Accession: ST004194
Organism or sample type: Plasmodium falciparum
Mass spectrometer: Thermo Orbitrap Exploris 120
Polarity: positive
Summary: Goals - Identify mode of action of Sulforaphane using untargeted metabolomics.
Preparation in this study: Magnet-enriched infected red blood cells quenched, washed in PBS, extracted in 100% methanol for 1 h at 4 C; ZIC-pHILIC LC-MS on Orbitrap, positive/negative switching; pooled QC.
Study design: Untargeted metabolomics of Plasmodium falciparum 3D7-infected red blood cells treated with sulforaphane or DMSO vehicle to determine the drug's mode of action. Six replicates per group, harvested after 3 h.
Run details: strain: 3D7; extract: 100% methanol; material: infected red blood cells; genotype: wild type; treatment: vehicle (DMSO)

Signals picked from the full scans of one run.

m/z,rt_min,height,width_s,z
713.809,14.06,7.9e5,18,-
475.873,14.06,3.7e5,16,-
598.418,14.06,2.6e5,38,-
952.745,14.06,2.5e5,11,-
613.417,14.08,1.8e6,120,-
778.062,14.08,7.1e5,20,-
705.056,14.08,3.7e5,17,-
780.064,14.08,3.7e5,5,-
462.349,14.10,9.4e5,45,-
857.570,14.10,4.5e5,9,-
659.979,14.10,4.5e5,9,-
658.669,14.11,4.0e5,19,-
144.927,14.11,2.8e5,11,-
413.289,14.13,9.8e5,34,-
348.257,14.13,3.6e5,37,-
679.550,14.14,4.2e5,38,-
340.775,14.14,3.8e5,26,-
769.242,14.14,3.7e5,10,-
343.307,14.14,3.1e5,59,-
227.183,14.16,4.0e5,28,-
196.878,14.16,2.9e5,7,-
252.049,14.16,2.4e5,16,-
299.220,14.17,2.7e5,39,-
469.339,14.17,2.5e5,58,-
453.327,14.19,7.6e5,28,-
413.791,14.19,4.9e5,31,-
340.242,14.19,4.0e5,34,2
952.410,14.19,3.6e5,10,-
454.848,14.19,3.4e5,15,-
453.316,14.19,3.3e5,55,-
340.281,14.19,3.0e5,9,-
348.773,14.19,2.9e5,39,-
526.874,14.19,2.9e5,21,-
259.177,14.19,2.7e5,22,-
453.376,14.19,2.4e5,58,-
160.901,14.20,5.8e5,12,-
705.137,14.20,3.2e5,6,-
216.868,14.20,2.7e5,12,-
78.956,14.20,2.6e5,14,-
212.842,14.20,2.3e5,8,-
